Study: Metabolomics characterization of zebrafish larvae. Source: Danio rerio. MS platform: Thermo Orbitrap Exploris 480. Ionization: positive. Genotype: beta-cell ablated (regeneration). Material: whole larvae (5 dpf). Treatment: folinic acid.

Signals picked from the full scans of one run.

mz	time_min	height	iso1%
450.358	2.88	1.4e6	33
619.288	2.88	1.4e6	27
190.097	2.88	1.3e6	11
343.296	2.88	1.3e6	18
360.032	2.88	1.3e6	34
398.327	2.88	1.3e6	25
601.278	2.88	1.3e6	32
333.086	2.88	1.2e6	10
570.285	2.88	1.1e6	34
448.153	2.88	1.1e6	20
226.097	2.88	1.1e6	14
377.059	2.88	1.0e6	-
359.258	2.88	9.4e5	27
516.309	2.88	8.9e5	24
372.311	2.88	8.8e5	17
303.174	2.88	8.5e5	22
433.306	2.88	8.4e5	25
482.324	2.88	7.4e5	-
220.083	2.89	2.3e6	10
81.045	2.89	2.0e6	-
463.129	2.89	1.5e6	21
386.255	2.89	1.4e6	32
498.283	2.89	1.4e6	28
332.331	2.89	1.2e6	20
447.146	2.89	1.1e6	-
289.158	2.89	8.7e5	15
590.322	2.89	7.9e5	29
636.315	2.89	7.6e5	25
328.139	2.92	2.7e6	17
166.086	2.92	2.1e6	10
180.066	2.93	1.5e6	9
295.093	3.03	3.6e6	13
275.143	3.06	7.5e5	-
279.170	3.07	8.8e5	18
298.097	3.14	7.5e5	-
628.195	3.15	8.3e5	53
300.202	3.19	8.1e5	14
392.374	3.20	1.6e6	25
375.347	3.21	1.7e6	23
239.149	3.23	2.3e6	-
256.176	3.30	1.2e6	13
212.149	3.30	9.4e5	-
195.123	3.33	7.6e6	9
428.374	3.33	2.5e6	28
281.114	3.33	8.2e5	17
85.076	3.35	1.1e6	-
790.560	3.46	7.9e5	51
151.096	3.48	1.8e6	7
450.416	3.48	1.1e6	-
168.123	3.48	8.4e5	8
124.087	3.54	1.4e6	-
85.076	3.54	1.4e6	-
568.340	3.55	1.3e7	33
570.354	3.55	1.6e6	30
826.538	3.62	2.3e6	57
338.342	3.62	1.0e6	24
522.356	3.69	2.1e7	28
550.387	3.69	4.8e6	30
520.340	3.69	4.4e6	30
81.045	3.69	1.9e6	-
438.298	3.69	1.8e6	25
542.324	3.69	1.6e6	28
524.371	3.75	2.0e7	-
526.377	3.75	9.9e5	13
711.070	3.77	1.3e6	-
525.375	3.79	5.9e6	-
510.356	3.79	3.6e6	27
713.067	3.79	1.5e6	9
526.293	3.79	1.3e6	32
538.387	3.79	8.0e5	24
709.073	3.79	7.7e5	7
496.340	3.80	6.7e7	27
494.325	3.80	1.3e6	29
578.418	3.80	1.2e6	29
552.403	3.80	1.0e6	-
81.045	3.81	2.1e6	-
81.045	3.88	2.0e6	-
220.083	3.89	1.2e6	-
508.340	3.89	9.9e5	30
254.102	3.90	1.1e6	13
482.324	3.91	1.3e7	26
482.358	3.91	1.9e6	24
480.309	3.91	1.6e6	24
222.099	3.96	1.9e7	10
852.554	3.96	1.5e7	55
468.309	3.96	1.2e6	26
811.510	3.96	1.2e6	-
454.293	3.97	4.9e6	22
342.118	3.97	1.8e6	19
810.507	3.99	2.3e6	-
294.083	3.99	1.7e6	-
854.567	4.00	2.8e6	-
85.076	4.02	1.1e6	-
280.104	4.09	1.1e6	-
85.076	4.09	9.9e5	-
195.100	4.14	2.0e6	4
828.554	4.15	2.3e6	54
878.569	4.29	1.7e7	58
836.522	4.29	6.5e6	54
81.045	4.33	1.8e6	-
